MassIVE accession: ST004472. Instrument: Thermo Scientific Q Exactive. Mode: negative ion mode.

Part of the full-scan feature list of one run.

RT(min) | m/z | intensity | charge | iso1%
6.62 | 173.072 | 8.5e4 | - | -
6.62 | 89.035 | 4.9e4 | - | -
6.62 | 309.171 | 4.7e4 | - | -
6.65 | 331.150 | 2.3e5 | - | -
6.65 | 108.045 | 1.9e5 | - | -
6.65 | 120.045 | 5.0e4 | - | -
6.65 | 204.136 | 4.9e4 | - | -
6.65 | 141.029 | 3.8e4 | - | -
6.65 | 871.343 | 3.7e4 | - | -
6.67 | 227.087 | 1.4e5 | - | -
6.67 | 121.053 | 7.7e4 | - | -
6.67 | 220.147 | 7.0e4 | - | -
6.67 | 781.009 | 4.2e4 | - | -
6.70 | 221.155 | 1.4e5 | 1 | 21
6.70 | 345.126 | 5.7e4 | - | -
6.70 | 659.997 | 5.0e4 | - | -
6.70 | 205.039 | 4.5e4 | - | -
6.70 | 840.668 | 4.1e4 | - | -
6.72 | 203.042 | 1.2e5 | - | -
6.72 | 360.120 | 6.4e4 | - | -
6.72 | 332.153 | 4.6e4 | - | -
6.74 | 167.997 | 2.4e5 | 1 | 9
6.74 | 149.997 | 7.6e4 | - | -
6.74 | 203.951 | 5.2e4 | - | -
6.74 | 242.078 | 5.1e4 | - | -
6.74 | 218.053 | 3.7e4 | - | -
6.79 | 136.863 | 7.9e4 | - | -
6.79 | 169.064 | 7.3e4 | - | -
6.79 | 183.041 | 6.1e4 | - | -
6.79 | 170.073 | 6.0e4 | - | -
6.81 | 89.043 | 1.5e5 | - | -
6.81 | 150.115 | 5.4e4 | - | -
6.81 | 642.329 | 4.9e4 | - | -
6.84 | 167.997 | 2.0e5 | - | -
6.84 | 328.169 | 7.4e4 | - | -
6.84 | 151.062 | 6.0e4 | - | -
6.84 | 223.038 | 4.8e4 | - | -
6.84 | 325.008 | 4.4e4 | - | -
6.84 | 147.012 | 4.0e4 | - | -
6.86 | 117.038 | 6.5e4 | - | -
6.86 | 99.009 | 5.5e4 | - | -
6.91 | 92.034 | 3.7e5 | - | -
6.91 | 173.004 | 1.9e5 | - | -
6.91 | 168.135 | 1.7e5 | - | -
6.91 | 219.140 | 1.3e5 | - | -
6.91 | 135.048 | 5.9e4 | - | -
6.93 | 189.036 | 7.5e4 | - | -
6.96 | 121.033 | 1.9e5 | - | -
6.96 | 213.052 | 1.3e5 | - | -
6.96 | 211.036 | 1.1e5 | - | -
6.98 | 74.024 | 2.8e5 | - | -
6.98 | 218.935 | 1.2e5 | - | -
6.98 | 323.011 | 1.1e5 | - | -
6.98 | 219.142 | 1.1e5 | - | -
6.98 | 182.057 | 8.1e4 | - | -
6.98 | 288.620 | 5.5e4 | - | -
7.00 | 220.031 | 3.2e5 | - | -
7.00 | 221.041 | 1.6e5 | - | -
7.00 | 221.139 | 4.1e4 | - | -
7.03 | 225.051 | 5.5e4 | - | -
7.05 | 213.017 | 4.6e4 | - | -
7.08 | 179.035 | 1.2e5 | - | -
7.08 | 165.056 | 1.1e5 | - | -
7.08 | 393.068 | 4.9e4 | - | -
7.10 | 295.609 | 1.7e5 | - | -
7.10 | 375.114 | 5.9e4 | - | -
7.10 | 309.088 | 4.4e4 | - | -
7.12 | 149.024 | 2.3e5 | - | -
7.12 | 296.617 | 2.0e5 | 2 | 24
7.12 | 391.071 | 1.3e5 | - | -
7.12 | 218.934 | 1.2e5 | - | -
7.12 | 135.020 | 1.2e5 | - | -
7.12 | 91.030 | 1.0e5 | - | -
7.12 | 215.071 | 7.7e4 | - | -
7.12 | 179.094 | 4.6e4 | - | -
7.12 | 220.930 | 3.9e4 | - | -
7.15 | 165.078 | 3.8e5 | - | -
7.15 | 241.031 | 1.3e5 | - | -
7.15 | 327.182 | 1.0e5 | - | -
7.15 | 267.091 | 9.8e4 | - | -
7.15 | 243.046 | 8.5e4 | - | -
7.15 | 167.035 | 8.0e4 | - | -
7.15 | 243.028 | 4.4e4 | - | -
7.15 | 164.035 | 4.3e4 | - | -
7.15 | 130.931 | 3.9e4 | - | -
7.17 | 206.082 | 3.7e5 | - | -
7.17 | 127.897 | 3.5e5 | - | -
7.17 | 252.055 | 3.2e5 | - | -
7.17 | 137.083 | 1.4e5 | - | -
7.17 | 172.088 | 1.3e5 | - | -
7.17 | 216.078 | 9.5e4 | - | -
7.17 | 311.104 | 9.1e4 | - | -
7.17 | 254.052 | 9.0e4 | - | -
7.17 | 251.115 | 6.8e4 | - | -
7.19 | 192.067 | 3.5e5 | - | -
7.19 | 136.863 | 2.5e5 | - | -
7.19 | 514.284 | 2.0e5 | - | -
7.19 | 147.066 | 1.2e5 | - | -
7.22 | 134.866 | 2.9e5 | - | -
7.22 | 224.166 | 1.8e5 | - | -
7.22 | 188.035 | 1.5e5 | - | -
7.22 | 412.982 | 1.2e5 | - | -
7.22 | 502.319 | 6.8e4 | - | -
7.22 | 764.008 | 4.7e4 | - | -
7.22 | 589.325 | 3.8e4 | - | -
7.24 | 275.481 | 2.6e5 | - | -
7.24 | 178.051 | 2.4e5 | - | -
7.24 | 622.998 | 1.7e5 | - | -
7.24 | 621.999 | 1.6e5 | - | -
7.24 | 178.950 | 1.3e5 | - | -
7.24 | 873.341 | 1.2e5 | - | -
7.24 | 784.004 | 1.1e5 | - | -
7.24 | 676.334 | 9.4e4 | - | -
7.24 | 925.677 | 8.2e4 | - | -
7.24 | 927.675 | 7.2e4 | - | -
7.24 | 942.014 | 6.9e4 | - | -
7.24 | 593.500 | 6.4e4 | - | -
7.24 | 273.484 | 5.2e4 | - | -
7.24 | 835.508 | 4.5e4 | - | -
7.24 | 944.511 | 3.7e4 | - | -
7.27 | 594.499 | 9.9e4 | - | -
7.27 | 766.004 | 9.7e4 | - | -
7.27 | 463.488 | 4.4e4 | - | -
7.27 | 676.000 | 4.1e4 | - | -
7.29 | 785.003 | 2.3e5 | 1 | 32
7.29 | 839.337 | 1.6e5 | - | -
7.29 | 595.498 | 1.4e5 | - | -
7.29 | 624.995 | 1.4e5 | - | -
7.29 | 570.993 | 1.3e5 | - | -
7.29 | 659.997 | 1.2e5 | - | -
7.29 | 802.004 | 1.2e5 | - | -
7.29 | 946.009 | 1.2e5 | 1 | 49
7.29 | 176.952 | 1.1e5 | - | -
7.29 | 545.490 | 1.1e5 | - | -
7.29 | 945.010 | 1.0e5 | - | -
7.29 | 834.011 | 9.4e4 | - | -
7.29 | 461.658 | 8.4e4 | - | -
7.29 | 328.983 | 8.2e4 | - | -
7.29 | 929.005 | 8.1e4 | - | -
7.29 | 409.092 | 6.8e4 | - | -
7.29 | 478.660 | 6.0e4 | - | -
7.29 | 112.914 | 4.1e4 | - | -
7.29 | 494.483 | 4.1e4 | - | -
7.31 | 838.006 | 4.2e5 | - | -
7.31 | 784.338 | 1.8e5 | - | -
7.31 | 513.995 | 1.7e5 | - | -
7.31 | 596.496 | 1.7e5 | - | -
7.31 | 835.343 | 1.3e5 | - | -
7.31 | 569.994 | 1.2e5 | - | -
7.31 | 70.965 | 1.1e5 | - | -
7.31 | 143.028 | 1.1e5 | - | -
7.31 | 872.009 | 9.5e4 | - | -
7.31 | 430.317 | 9.5e4 | - | -
7.31 | 874.672 | 9.1e4 | - | -
7.31 | 201.967 | 8.1e4 | - | -
7.31 | 196.064 | 8.0e4 | - | -
7.31 | 786.334 | 7.9e4 | - | -
7.31 | 87.999 | 7.8e4 | - | -
7.31 | 72.963 | 7.8e4 | - | -
7.31 | 729.337 | 7.4e4 | - | -
7.31 | 218.935 | 6.0e4 | - | -
7.31 | 916.511 | 5.5e4 | - | -
7.31 | 235.049 | 5.5e4 | - | -
7.31 | 699.327 | 5.1e4 | - | -
7.31 | 804.002 | 5.0e4 | - | -
7.31 | 462.489 | 4.6e4 | - | -
7.31 | 892.006 | 4.5e4 | - | -
7.34 | 468.980 | 7.1e4 | - | -
7.34 | 870.678 | 5.6e4 | - | -
7.34 | 358.480 | 5.3e4 | - | -
7.34 | 691.339 | 5.3e4 | - | -
7.34 | 624.661 | 4.9e4 | - | -
7.34 | 535.657 | 4.8e4 | - | -
7.34 | 217.062 | 4.3e4 | - | -
7.36 | 141.030 | 1.1e5 | - | -
7.36 | 140.923 | 1.0e5 | - | -
7.36 | 142.919 | 9.6e4 | - | -
7.36 | 70.927 | 9.3e4 | - | -
7.36 | 874.006 | 8.5e4 | - | -
7.36 | 195.890 | 7.3e4 | - | -
7.36 | 87.947 | 7.2e4 | - | -
7.36 | 72.923 | 7.1e4 | - | -
7.36 | 229.956 | 4.8e4 | - | -
7.36 | 200.932 | 4.4e4 | - | -
7.36 | 247.981 | 4.3e4 | - | -
7.39 | 146.967 | 3.5e5 | - | -
7.39 | 276.480 | 2.5e5 | - | -
7.39 | 70.927 | 1.2e5 | - | -
7.39 | 140.922 | 1.2e5 | - | -
7.39 | 142.918 | 1.2e5 | - | -
7.39 | 87.946 | 9.1e4 | - | -
7.39 | 195.888 | 8.9e4 | - | -
7.39 | 72.923 | 8.5e4 | - | -
7.39 | 695.666 | 7.5e4 | - | -
7.39 | 193.893 | 6.8e4 | - | -
7.39 | 89.942 | 6.5e4 | - | -
7.39 | 249.978 | 6.5e4 | - | -
7.39 | 355.485 | 5.8e4 | - | -
7.39 | 942.679 | 4.5e4 | - | -
7.39 | 585.997 | 4.5e4 | - | -
7.39 | 407.323 | 4.0e4 | - | -
7.41 | 641.664 | 1.4e5 | - | -
7.41 | 944.012 | 1.4e5 | - | -
7.41 | 598.493 | 1.3e5 | 1 | 61
7.41 | 660.663 | 1.2e5 | - | -
7.41 | 872.675 | 1.0e5 | - | -
7.41 | 639.666 | 9.5e4 | - | -
7.41 | 677.666 | 9.4e4 | - | -
7.41 | 587.329 | 8.9e4 | - | -
7.41 | 143.970 | 8.8e4 | - | -
7.41 | 391.653 | 8.5e4 | - | -
7.41 | 604.997 | 8.4e4 | - | -
7.41 | 661.328 | 8.1e4 | - | -
7.41 | 871.345 | 7.7e4 | - | -
7.41 | 980.012 | 7.0e4 | - | -
7.41 | 837.673 | 6.3e4 | - | -
7.41 | 495.662 | 5.9e4 | - | -
7.41 | 979.346 | 5.5e4 | - | -
7.41 | 656.669 | 5.4e4 | - | -
7.41 | 820.337 | 4.6e4 | - | -
7.41 | 314.906 | 4.5e4 | - | -
7.41 | 819.673 | 4.3e4 | - | -
7.41 | 197.884 | 4.1e4 | - | -
7.43 | 190.054 | 1.0e5 | - | -
7.43 | 411.318 | 8.4e4 | - | -
7.43 | 644.327 | 6.1e4 | - | -
7.43 | 327.985 | 6.0e4 | - | -
7.43 | 787.664 | 5.4e4 | - | -
7.43 | 588.660 | 5.4e4 | - | -
7.43 | 731.001 | 5.4e4 | - | -
7.43 | 978.681 | 4.9e4 | - | -
7.46 | 386.480 | 1.0e5 | - | -
7.46 | 197.958 | 8.7e4 | - | -
7.46 | 571.991 | 7.8e4 | - | -
7.46 | 356.483 | 7.7e4 | - | -
7.46 | 606.994 | 6.5e4 | - | -
7.46 | 943.012 | 6.3e4 | 3 | 90
7.46 | 567.997 | 6.3e4 | - | -
7.46 | 728.670 | 6.2e4 | - | -
7.46 | 254.971 | 6.2e4 | - | -
7.48 | 553.325 | 1.8e5 | - | -
7.48 | 409.321 | 1.5e5 | - | -
7.48 | 459.994 | 1.4e5 | - | -
7.48 | 486.495 | 1.1e5 | - | -
7.48 | 839.504 | 1.1e5 | - | -
7.48 | 732.000 | 9.6e4 | - | -
7.48 | 329.982 | 9.6e4 | - | -
7.48 | 164.035 | 9.0e4 | - | -
7.48 | 803.336 | 8.9e4 | - | -
7.48 | 802.671 | 8.5e4 | - | -
7.48 | 694.334 | 7.8e4 | - | -
7.48 | 926.343 | 7.7e4 | - | -
7.48 | 781.009 | 7.6e4 | - | -
7.48 | 231.992 | 7.2e4 | - | -
7.48 | 621.001 | 6.8e4 | - | -
7.48 | 129.940 | 6.7e4 | - | -
7.48 | 842.001 | 6.5e4 | - | -
7.48 | 572.990 | 6.3e4 | - | -
7.48 | 588.661 | 6.2e4 | - | -
7.48 | 623.330 | 5.6e4 | - | -
7.48 | 534.325 | 4.8e4 | - | -
7.48 | 733.331 | 4.8e4 | - | -
7.48 | 704.499 | 4.5e4 | - | -
7.48 | 890.011 | 3.8e4 | - | -
7.50 | 694.002 | 3.9e5 | - | -
7.50 | 695.999 | 3.8e5 | - | -
7.50 | 252.974 | 3.4e5 | - | -
7.50 | 696.665 | 3.1e5 | - | -
7.50 | 426.988 | 2.5e5 | - | -
7.50 | 837.008 | 2.4e5 | 2 | 54
7.50 | 692.671 | 2.3e5 | 1 | 35
7.50 | 434.491 | 2.2e5 | - | -
7.50 | 480.657 | 1.9e5 | - | -
7.50 | 307.974 | 1.5e5 | - | -
7.50 | 783.672 | 1.5e5 | - | -
7.50 | 333.477 | 1.5e5 | - | -
7.50 | 410.652 | 1.4e5 | - | -
7.50 | 785.669 | 1.2e5 | - | -
7.50 | 625.993 | 1.2e5 | 1 | 50
7.50 | 443.325 | 1.2e5 | - | -
7.50 | 840.668 | 1.0e5 | - | -
7.50 | 493.485 | 1.0e5 | - | -
7.50 | 408.655 | 1.0e5 | - | -
7.50 | 782.340 | 9.9e4 | - | -
7.50 | 675.668 | 9.7e4 | - | -
7.50 | 835.010 | 9.7e4 | - | -
7.50 | 730.668 | 9.6e4 | - | -
7.50 | 838.506 | 9.3e4 | - | -
7.50 | 541.495 | 9.3e4 | - | -
7.50 | 276.932 | 8.9e4 | - | -
7.50 | 767.336 | 8.8e4 | - | -
7.50 | 698.662 | 7.2e4 | - | -
7.50 | 732.666 | 7.1e4 | - | -
7.50 | 804.668 | 7.0e4 | - | -
7.50 | 357.482 | 6.9e4 | - | -
7.50 | 800.009 | 6.6e4 | - | -
7.50 | 841.334 | 6.6e4 | - | -
7.50 | 499.323 | 6.4e4 | - | -
7.50 | 180.947 | 6.3e4 | - | -
7.50 | 273.484 | 5.2e4 | - | -
7.50 | 818.341 | 4.1e4 | - | -
7.50 | 331.979 | 4.1e4 | - | -
7.53 | 488.493 | 3.7e5 | - | -
7.53 | 428.320 | 3.1e5 | - | -
7.53 | 428.985 | 2.5e5 | - | -
7.53 | 438.485 | 2.4e5 | - | -
7.53 | 444.656 | 2.4e5 | - | -
7.53 | 487.494 | 2.2e5 | - | -
7.53 | 553.991 | 2.1e5 | - | -
7.53 | 443.990 | 2.0e5 | - | -
7.53 | 597.494 | 1.9e5 | - | -
7.53 | 359.979 | 1.8e5 | - | -
7.53 | 501.653 | 1.6e5 | - | -
7.53 | 304.978 | 1.6e5 | - | -
7.53 | 519.986 | 1.5e5 | - | -
7.53 | 640.998 | 1.3e5 | - | -
7.53 | 479.326 | 1.3e5 | - | -
7.53 | 766.670 | 1.1e5 | - | -
7.53 | 196.973 | 1.1e5 | - | -
7.53 | 765.338 | 1.1e5 | - | -
7.53 | 678.996 | 1.0e5 | - | -
7.53 | 586.663 | 8.8e4 | - | -
7.53 | 499.989 | 7.9e4 | - | -
7.53 | 804.001 | 7.7e4 | - | -
7.53 | 447.985 | 7.7e4 | - | -
7.53 | 657.335 | 7.5e4 | - | -
7.53 | 728.005 | 7.4e4 | - | -
7.53 | 589.326 | 7.4e4 | - | -
7.53 | 424.991 | 6.7e4 | - | -
7.53 | 549.996 | 6.6e4 | - | -
7.53 | 442.659 | 6.4e4 | - | -
7.53 | 534.991 | 5.8e4 | - | -
7.53 | 390.987 | 5.6e4 | - | -
7.53 | 891.007 | 5.5e4 | - | -
7.55 | 110.917 | 3.6e5 | - | -
7.55 | 491.488 | 3.2e5 | - | -
7.55 | 623.996 | 2.3e5 | - | -
7.55 | 380.489 | 2.0e5 | - | -
7.55 | 481.989 | 1.4e5 | - | -
7.55 | 458.995 | 1.3e5 | - | -
7.55 | 413.980 | 1.3e5 | - | -
7.55 | 550.662 | 1.3e5 | - | -
7.55 | 405.992 | 1.2e5 | - | -
7.55 | 801.339 | 1.0e5 | - | -
7.55 | 678.330 | 9.7e4 | - | -
7.55 | 642.995 | 9.4e4 | - | -
7.55 | 605.662 | 7.9e4 | - | -
7.55 | 928.340 | 5.4e4 | - | -
7.55 | 203.042 | 5.1e4 | - | -
7.55 | 607.659 | 4.9e4 | - | -
7.55 | 233.950 | 4.5e4 | - | -
7.55 | 392.984 | 4.5e4 | - | -
7.55 | 382.984 | 4.2e4 | - | -
7.58 | 302.981 | 3.9e5 | - | -
7.58 | 500.988 | 3.4e5 | - | -
7.58 | 427.654 | 3.4e5 | - | -
7.58 | 836.009 | 3.3e5 | - | -
7.58 | 352.989 | 2.6e5 | - | -
7.58 | 426.323 | 2.5e5 | - | -
7.58 | 326.487 | 2.3e5 | - | -
7.58 | 836.675 | 2.3e5 | - | -
7.58 | 445.987 | 2.2e5 | - | -
7.58 | 446.653 | 1.8e5 | - | -
7.58 | 274.483 | 1.8e5 | - | -
7.58 | 697.996 | 1.8e5 | - | -
7.58 | 300.984 | 1.7e5 | - | -
7.58 | 463.655 | 1.6e5 | - | -
7.58 | 543.493 | 1.6e5 | - | -
7.58 | 496.328 | 1.5e5 | - | -
7.58 | 479.991 | 1.5e5 | - | -
7.58 | 429.651 | 1.4e5 | - | -
7.58 | 447.319 | 1.4e5 | - | -
7.58 | 730.002 | 1.3e5 | - | -
7.58 | 731.334 | 1.3e5 | - | -
7.58 | 659.331 | 1.2e5 | - | -
7.58 | 544.491 | 1.2e5 | - | -
7.58 | 433.492 | 1.2e5 | - | -
7.58 | 482.654 | 1.2e5 | - | -
7.58 | 360.977 | 1.1e5 | - | -
7.58 | 692.005 | 1.1e5 | - | -
7.58 | 554.656 | 1.1e5 | - | -
7.58 | 834.676 | 1.0e5 | - | -
7.58 | 695.000 | 1.0e5 | - | -
7.58 | 568.996 | 9.8e4 | - | -
7.58 | 658.000 | 9.8e4 | - | -
7.58 | 800.674 | 9.2e4 | - | -
7.58 | 498.658 | 9.0e4 | - | -
7.58 | 768.666 | 8.9e4 | - | -
7.58 | 640.333 | 8.8e4 | - | -
7.58 | 604.331 | 8.3e4 | - | -
7.58 | 330.980 | 8.0e4 | - | -
7.58 | 875.339 | 7.9e4 | - | -
7.58 | 606.328 | 7.4e4 | - | -
7.58 | 768.002 | 7.2e4 | - | -
7.58 | 675.002 | 6.9e4 | - | -
7.58 | 927.008 | 6.2e4 | - | -
7.58 | 555.322 | 6.2e4 | - | -
7.58 | 463.488 | 5.8e4 | - | -
7.58 | 699.327 | 5.8e4 | - | -
7.58 | 198.970 | 5.7e4 | - | -
